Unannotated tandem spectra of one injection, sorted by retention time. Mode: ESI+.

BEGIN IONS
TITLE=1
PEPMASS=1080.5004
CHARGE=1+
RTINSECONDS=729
86.0972 24
98.9849 4
125.0001 13
184.0737 100
185.0767 4
1080.5010 28
END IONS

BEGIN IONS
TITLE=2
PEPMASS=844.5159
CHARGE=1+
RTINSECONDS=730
60.0817 4
86.0971 26
91.9292 4
125.0001 9
162.9559 5
184.0737 100
185.0773 9
186.0779 5
785.4512 4
END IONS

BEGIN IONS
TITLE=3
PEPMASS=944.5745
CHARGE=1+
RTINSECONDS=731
86.0972 19
125.0002 13
184.0737 100
END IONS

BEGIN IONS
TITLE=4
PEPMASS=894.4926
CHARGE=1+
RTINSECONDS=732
86.0971 20
125.0001 12
184.0736 100
185.0773 5
894.4941 8
END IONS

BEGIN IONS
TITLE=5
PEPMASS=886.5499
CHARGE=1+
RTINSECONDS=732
86.0971 18
125.0002 9
184.0737 100
185.0770 4
341.3058 6
627.5357 19
828.5022 7
886.5518 5
END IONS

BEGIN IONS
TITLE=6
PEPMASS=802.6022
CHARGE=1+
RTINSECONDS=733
86.0971 18
125.0002 9
184.0737 100
744.5560 11
END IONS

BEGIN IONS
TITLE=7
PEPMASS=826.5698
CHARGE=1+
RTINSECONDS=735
86.0971 17
125.0002 10
184.0736 100
826.5732 11
END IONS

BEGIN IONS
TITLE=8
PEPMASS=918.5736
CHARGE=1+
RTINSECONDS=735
86.0971 18
125.0002 12
184.0736 100
918.5773 15
END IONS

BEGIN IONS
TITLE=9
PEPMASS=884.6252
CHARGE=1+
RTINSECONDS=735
86.0971 17
125.0002 8
184.0737 100
826.5726 18
827.5793 5
END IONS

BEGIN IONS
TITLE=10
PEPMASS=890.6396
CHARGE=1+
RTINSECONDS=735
86.0972 19
125.0002 10
184.0737 100
832.5895 10
END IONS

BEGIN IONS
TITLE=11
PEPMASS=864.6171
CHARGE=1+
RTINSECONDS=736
86.0971 18
125.0002 10
184.0736 100
806.5700 15
807.5717 5
END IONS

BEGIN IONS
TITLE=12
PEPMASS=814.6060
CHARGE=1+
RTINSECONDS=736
86.0972 16
125.0002 10
184.0737 100
756.5542 10
END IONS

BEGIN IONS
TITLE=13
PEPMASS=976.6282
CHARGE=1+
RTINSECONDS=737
86.0971 17
125.0001 11
184.0737 100
185.0773 4
918.5782 21
919.5848 7
END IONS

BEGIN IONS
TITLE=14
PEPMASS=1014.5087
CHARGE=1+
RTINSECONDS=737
86.0971 26
125.0002 15
184.0736 100
185.0770 5
978.5376 5
1014.5142 11
END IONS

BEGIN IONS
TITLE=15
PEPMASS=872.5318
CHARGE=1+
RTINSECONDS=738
86.0971 18
91.9336 9
124.9999 11
184.0736 100
872.5286 5
END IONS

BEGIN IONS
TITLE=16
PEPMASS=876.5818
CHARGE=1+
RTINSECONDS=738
86.0971 21
125.0003 11
184.0736 100
876.5818 4
END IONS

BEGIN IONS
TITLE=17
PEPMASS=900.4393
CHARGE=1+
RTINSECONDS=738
86.0971 19
125.0002 12
184.0736 100
185.0773 4
900.4412 11
END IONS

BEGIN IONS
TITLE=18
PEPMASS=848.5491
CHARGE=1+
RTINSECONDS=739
86.0971 26
125.0002 12
146.9820 9
184.0736 100
629.5117 9
848.5570 10
END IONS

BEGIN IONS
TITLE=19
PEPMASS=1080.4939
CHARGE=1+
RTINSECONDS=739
86.0972 24
125.0003 15
184.0736 100
185.0770 5
1080.5004 23
END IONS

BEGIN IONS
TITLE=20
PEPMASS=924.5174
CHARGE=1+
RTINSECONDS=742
86.0971 18
125.0001 11
184.0736 100
185.0771 7
924.5265 10
END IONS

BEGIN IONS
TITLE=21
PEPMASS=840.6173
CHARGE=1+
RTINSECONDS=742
86.0971 19
125.0002 11
184.0736 100
782.5703 17
783.5741 5
END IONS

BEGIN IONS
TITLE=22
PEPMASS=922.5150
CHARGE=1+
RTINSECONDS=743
86.0971 18
125.0001 11
184.0736 100
185.0772 5
END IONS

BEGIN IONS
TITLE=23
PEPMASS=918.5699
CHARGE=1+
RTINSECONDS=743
86.0971 20
125.0001 12
184.0736 100
918.5771 14
END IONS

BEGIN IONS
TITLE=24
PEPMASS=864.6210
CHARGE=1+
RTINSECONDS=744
86.0971 18
125.0002 9
184.0736 100
806.5699 15
807.5739 5
END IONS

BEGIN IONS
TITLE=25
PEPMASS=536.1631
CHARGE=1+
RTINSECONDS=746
73.0476 15
88.1128 4
91.0580 28
91.9300 8
149.0449 16
167.0555 41
223.0635 5
225.0429 5
239.0959 6
281.0502 10
283.0311 9
299.0622 100
300.0629 14
344.9768 17
359.0293 9
415.0382 12
503.1081 18
504.1104 5
519.1385 6
536.1677 5
END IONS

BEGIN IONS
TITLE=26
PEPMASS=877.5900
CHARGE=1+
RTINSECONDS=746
86.0971 19
125.0001 11
184.0736 100
185.0774 6
END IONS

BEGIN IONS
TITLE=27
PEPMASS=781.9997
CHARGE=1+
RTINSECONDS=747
86.0971 19
125.0001 11
184.0736 100
END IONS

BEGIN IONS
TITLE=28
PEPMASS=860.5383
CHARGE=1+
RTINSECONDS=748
86.0971 18
125.0001 10
184.0736 100
185.0771 11
END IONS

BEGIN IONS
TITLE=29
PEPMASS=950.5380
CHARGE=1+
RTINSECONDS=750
86.0972 26
125.0002 17
184.0736 100
185.0771 5
950.5406 7
END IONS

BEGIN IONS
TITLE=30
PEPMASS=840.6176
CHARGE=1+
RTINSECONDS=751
86.0971 16
125.0002 9
184.0737 100
782.5702 15
783.5729 4
END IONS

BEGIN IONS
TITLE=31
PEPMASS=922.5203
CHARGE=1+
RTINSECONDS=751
86.0971 21
125.0001 12
184.0736 100
922.5258 13
END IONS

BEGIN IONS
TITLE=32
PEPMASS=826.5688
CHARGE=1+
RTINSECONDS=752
86.0971 19
125.0002 11
184.0736 100
826.5743 10
END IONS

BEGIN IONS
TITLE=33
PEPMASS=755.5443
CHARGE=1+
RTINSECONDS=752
60.0816 4
86.0971 20
104.1075 4
125.0001 11
184.0736 100
737.5367 9
END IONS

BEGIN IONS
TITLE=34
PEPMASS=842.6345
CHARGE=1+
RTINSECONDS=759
86.0972 16
125.0002 8
184.0737 100
784.5858 13
END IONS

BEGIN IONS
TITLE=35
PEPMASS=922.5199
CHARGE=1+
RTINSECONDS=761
86.0971 17
125.0001 12
184.0736 100
922.5268 14
END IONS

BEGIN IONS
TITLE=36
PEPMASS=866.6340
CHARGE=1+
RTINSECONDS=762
86.0971 16
125.0002 9
184.0735 100
808.5854 15
END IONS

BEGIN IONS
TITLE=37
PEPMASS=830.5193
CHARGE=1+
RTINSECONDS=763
86.0971 19
125.0001 11
184.0735 100
830.5231 9
END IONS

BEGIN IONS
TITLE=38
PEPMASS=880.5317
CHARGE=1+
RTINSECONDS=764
86.0971 21
125.0002 12
184.0736 100
185.0773 6
880.5291 5
END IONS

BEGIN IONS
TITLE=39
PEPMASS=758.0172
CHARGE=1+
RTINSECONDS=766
86.0971 21
125.0001 11
184.0735 100
END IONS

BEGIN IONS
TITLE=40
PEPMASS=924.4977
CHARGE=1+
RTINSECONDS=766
86.0971 21
125.0001 14
184.0735 100
185.0770 4
544.3398 7
END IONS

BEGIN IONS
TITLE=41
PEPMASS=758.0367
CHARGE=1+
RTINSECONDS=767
86.0971 17
125.0001 9
184.0735 100
END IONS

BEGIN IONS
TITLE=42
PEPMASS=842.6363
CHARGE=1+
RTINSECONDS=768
86.0971 14
125.0002 8
184.0736 100
784.5851 13
END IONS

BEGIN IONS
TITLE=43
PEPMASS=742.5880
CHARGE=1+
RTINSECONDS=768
86.0971 19
125.0001 11
184.0735 100
601.5192 11
END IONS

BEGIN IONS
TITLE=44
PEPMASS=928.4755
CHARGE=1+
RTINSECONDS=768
86.0972 22
125.0003 13
184.0737 100
185.0775 7
928.4749 11
END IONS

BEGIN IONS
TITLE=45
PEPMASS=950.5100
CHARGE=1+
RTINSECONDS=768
86.0971 22
125.0002 13
184.0736 100
544.3410 4
918.4857 5
END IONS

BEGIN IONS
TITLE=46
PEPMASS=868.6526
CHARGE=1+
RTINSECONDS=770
86.0971 16
125.0001 9
184.0735 100
810.6015 13
811.6045 4
END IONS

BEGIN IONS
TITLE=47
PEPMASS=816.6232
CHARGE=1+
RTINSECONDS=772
86.0971 17
125.0001 9
184.0735 100
758.5699 10
END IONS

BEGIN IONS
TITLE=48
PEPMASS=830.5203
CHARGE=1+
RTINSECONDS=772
86.0971 19
125.0000 10
184.0735 100
772.5865 6
END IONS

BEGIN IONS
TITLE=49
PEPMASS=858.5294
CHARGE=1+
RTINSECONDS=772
86.0971 20
125.0001 11
184.0735 100
185.0773 8
858.5353 6
END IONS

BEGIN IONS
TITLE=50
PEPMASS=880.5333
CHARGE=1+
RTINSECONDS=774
86.0971 20
125.0002 11
184.0737 100
880.5239 5
END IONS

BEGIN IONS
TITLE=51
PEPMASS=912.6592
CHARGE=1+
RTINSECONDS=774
86.0971 20
125.0002 9
184.0736 100
185.0772 5
854.6085 11
END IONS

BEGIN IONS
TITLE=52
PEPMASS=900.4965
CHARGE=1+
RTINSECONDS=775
86.0971 19
125.0001 10
184.0736 100
520.3408 9
END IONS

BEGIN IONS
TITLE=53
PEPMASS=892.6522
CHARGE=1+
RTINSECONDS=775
86.0971 18
125.0001 9
184.0736 100
834.6014 17
835.6048 5
END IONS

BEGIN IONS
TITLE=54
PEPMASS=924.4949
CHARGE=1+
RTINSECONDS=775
86.0971 18
125.0001 12
184.0736 100
544.3395 8
892.4710 5
END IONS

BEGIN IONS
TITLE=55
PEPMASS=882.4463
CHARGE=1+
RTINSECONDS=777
67.0551 4
86.0971 21
95.0862 4
125.0003 10
184.0736 100
185.0771 6
361.2741 14
END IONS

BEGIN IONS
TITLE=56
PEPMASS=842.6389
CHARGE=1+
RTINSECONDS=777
86.0971 16
125.0001 8
184.0735 100
185.0771 4
784.5856 12
END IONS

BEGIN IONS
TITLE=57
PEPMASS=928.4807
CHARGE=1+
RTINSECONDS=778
86.0971 20
125.0002 13
184.0736 100
185.0771 8
928.4696 10
END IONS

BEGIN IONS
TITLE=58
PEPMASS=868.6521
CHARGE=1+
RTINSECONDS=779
86.0971 17
125.0001 9
184.0736 100
810.6010 14
811.6052 5
END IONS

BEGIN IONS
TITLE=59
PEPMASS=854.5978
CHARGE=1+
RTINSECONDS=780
60.0817 4
86.0971 19
125.0001 11
184.0736 100
185.0771 4
854.6076 9
END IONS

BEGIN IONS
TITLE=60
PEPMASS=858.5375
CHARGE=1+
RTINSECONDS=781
60.0816 4
86.0971 22
125.0002 11
184.0736 100
185.0772 9
858.5411 4
END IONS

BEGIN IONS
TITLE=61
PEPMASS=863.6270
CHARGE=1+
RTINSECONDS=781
60.0817 5
86.0971 22
125.0001 11
184.0736 100
185.0772 10
863.6313 5
END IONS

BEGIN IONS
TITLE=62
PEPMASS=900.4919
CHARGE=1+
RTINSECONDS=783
86.0972 20
91.9294 5
125.0005 12
184.0737 100
520.3420 9
868.4653 5
END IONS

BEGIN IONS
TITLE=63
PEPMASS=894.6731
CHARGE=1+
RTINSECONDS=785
86.0971 20
125.0002 10
184.0735 100
185.0773 4
836.6162 15
END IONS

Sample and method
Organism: Homo sapiens
Mass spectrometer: Q-Exactive
Preparation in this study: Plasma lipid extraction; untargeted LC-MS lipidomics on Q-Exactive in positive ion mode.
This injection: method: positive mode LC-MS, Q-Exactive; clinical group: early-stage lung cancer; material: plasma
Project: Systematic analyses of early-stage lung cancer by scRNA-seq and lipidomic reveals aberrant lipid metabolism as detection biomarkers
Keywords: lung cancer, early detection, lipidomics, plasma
